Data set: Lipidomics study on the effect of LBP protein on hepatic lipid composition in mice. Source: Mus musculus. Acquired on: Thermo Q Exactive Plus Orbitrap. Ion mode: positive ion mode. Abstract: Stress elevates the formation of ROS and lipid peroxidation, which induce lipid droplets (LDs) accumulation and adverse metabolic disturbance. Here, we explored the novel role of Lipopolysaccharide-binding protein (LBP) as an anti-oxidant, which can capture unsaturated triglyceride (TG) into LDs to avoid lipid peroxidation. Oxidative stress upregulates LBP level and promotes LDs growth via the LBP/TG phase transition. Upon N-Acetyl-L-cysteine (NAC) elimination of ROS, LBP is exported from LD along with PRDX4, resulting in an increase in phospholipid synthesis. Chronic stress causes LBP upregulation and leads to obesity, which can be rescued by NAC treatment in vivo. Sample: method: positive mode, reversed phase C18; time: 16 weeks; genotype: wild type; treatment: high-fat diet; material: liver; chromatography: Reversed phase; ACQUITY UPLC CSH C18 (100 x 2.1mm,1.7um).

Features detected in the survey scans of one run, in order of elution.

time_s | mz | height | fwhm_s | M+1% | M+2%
635 | 207.1389 | 1.2e5 | 24 | - | -
635 | 464.3758 | 1.1e5 | 11 | - | -
635 | 328.2486 | 1.0e5 | 177 | - | -
635 | 664.4996 | 9.0e4 | 7 | - | -
635 | 399.3275 | 8.3e4 | 26 | - | -
635 | 325.2023 | 8.2e4 | 76 | - | -
635 | 344.2806 | 7.1e4 | 14 | - | -
635 | 344.2442 | 6.7e4 | 46 | - | -
636 | 796.6250 | 5.2e5 | 5 | 36 | -
636 | 824.6196 | 4.0e5 | 7 | 42 | -
636 | 820.6241 | 3.4e5 | 5 | 50 | -
636 | 816.5528 | 3.3e5 | 7 | 55 | -
636 | 910.4881 | 3.1e5 | 8 | 64 | -
636 | 948.4952 | 2.4e5 | 8 | 70 | -
636 | 942.4781 | 2.1e5 | 7 | - | -
636 | 882.7633 | 2.1e5 | 11 | - | -
636 | 932.4692 | 1.8e5 | 8 | - | -
636 | 862.6365 | 1.6e5 | 7 | - | -
636 | 863.6388 | 1.5e5 | 5 | - | -
636 | 755.6087 | 1.3e5 | 5 | - | -
636 | 855.7438 | 1.0e5 | 21 | - | -
636 | 228.2696 | 9.3e4 | 12 | - | -
638 | 902.8206 | 7.1e5 | 7 | 73 | -
638 | 848.7738 | 5.5e5 | 7 | - | -
638 | 872.7728 | 5.1e5 | 8 | - | -
638 | 850.7888 | 4.8e5 | 5 | 39 | -
638 | 901.8074 | 2.8e5 | 10 | - | -
638 | 880.7486 | 1.8e5 | 19 | - | -
638 | 897.7325 | 1.3e5 | 13 | - | -
638 | 674.5788 | 1.2e5 | 8 | - | -
639 | 718.5782 | 2.6e5 | 8 | - | -
639 | 661.5553 | 2.2e5 | 8 | - | -
639 | 895.7173 | 9.2e4 | 11 | - | -
640 | 662.5765 | 5.0e5 | 7 | 50 | -
640 | 609.4556 | 4.1e5 | 11 | - | -
640 | 748.5893 | 4.1e5 | 7 | 44 | -
640 | 617.5164 | 1.3e5 | 6 | - | -
642 | 1482.9097 | 8.7e5 | 7 | 72 | 39
642 | 1504.8927 | 6.4e5 | 7 | 89 | 39
642 | 774.9321 | 4.7e5 | 6 | 85 | -
642 | 1499.9391 | 2.3e5 | 6 | 92 | 74
642 | 508.5841 | 1.8e5 | 7 | 38 | -
642 | 533.4565 | 1.2e5 | 31 | - | -
642 | 874.5752 | 9.8e4 | 6 | - | -
643 | 902.5897 | 5.1e5 | 7 | 49 | 16
643 | 631.5115 | 8.8e4 | 12 | - | -
643 | 520.5841 | 8.4e4 | 12 | - | -
643 | 279.1966 | 7.7e4 | 109 | - | -
645 | 850.5761 | 5.9e5 | 7 | 55 | -
645 | 745.6239 | 5.3e5 | 7 | 48 | -
645 | 728.9520 | 3.3e5 | 7 | 72 | -
645 | 203.1517 | 3.0e5 | 5 | - | -
645 | 721.5110 | 9.2e4 | 17 | - | -
645 | 251.2382 | 8.6e4 | 100 | - | -
645 | 327.2908 | 6.4e4 | 38 | - | -
646 | 747.9251 | 5.6e5 | 7 | 83 | -
646 | 796.5859 | 4.5e5 | 7 | 59 | -
646 | 835.2862 | 3.7e5 | 8 | 41 | -
646 | 794.6099 | 3.5e5 | 7 | - | -
646 | 755.9114 | 3.5e5 | 7 | 85 | -
646 | 1494.8466 | 2.3e5 | 7 | 84 | -
646 | 603.5374 | 2.1e5 | 7 | - | -
646 | 1500.8508 | 2.1e5 | 7 | 110 | -
646 | 769.9119 | 1.5e5 | 8 | 87 | -
646 | 1439.8859 | 1.3e5 | 7 | 105 | -
646 | 845.6776 | 1.3e5 | 5 | - | -
646 | 739.9359 | 1.2e5 | 7 | 73 | -
646 | 829.9143 | 1.2e5 | 8 | 94 | -
646 | 1598.8241 | 1.1e5 | 7 | - | -
646 | 821.8983 | 8.1e4 | 7 | - | -
646 | 290.2702 | 8.0e4 | 28 | - | -
646 | 784.6698 | 7.8e4 | 11 | - | -
646 | 373.2967 | 7.1e4 | 107 | - | -
646 | 295.1918 | 6.6e4 | 108 | - | -
646 | 294.2159 | 5.8e4 | 43 | - | -
647 | 752.5628 | 7.5e5 | 7 | 48 | -
647 | 852.8028 | 5.2e5 | 5 | - | -
647 | 881.7602 | 4.6e5 | 5 | - | -
647 | 1133.6996 | 3.4e5 | 5 | 101 | -
647 | 798.5443 | 3.0e5 | 7 | 43 | -
647 | 766.9012 | 2.9e5 | 7 | 67 | -
647 | 880.8329 | 2.8e5 | 5 | - | -
647 | 824.7735 | 2.7e5 | 9 | - | -
647 | 782.5128 | 2.5e5 | 5 | - | -
647 | 856.5092 | 2.4e5 | 8 | 42 | -
647 | 758.9159 | 2.3e5 | 7 | 93 | -
647 | 1145.6928 | 1.8e5 | 7 | 85 | -
647 | 1139.1769 | 1.4e5 | 5 | - | -
647 | 850.4943 | 1.4e5 | 5 | - | -
647 | 828.5103 | 1.2e5 | 5 | - | -
647 | 807.5771 | 1.1e5 | 21 | - | -
647 | 343.2493 | 8.6e4 | 15 | - | -
647 | 513.8452 | 8.5e4 | 73 | - | -
647 | 401.3433 | 6.9e4 | 11 | - | -
647 | 416.3753 | 6.5e4 | 50 | - | -
649 | 800.6201 | 4.6e5 | 8 | - | -
649 | 846.6025 | 1.9e5 | 7 | - | -
649 | 774.5463 | 1.6e5 | 5 | - | -
649 | 540.5373 | 1.5e5 | 5 | - | -
649 | 886.4891 | 9.9e4 | 7 | - | -
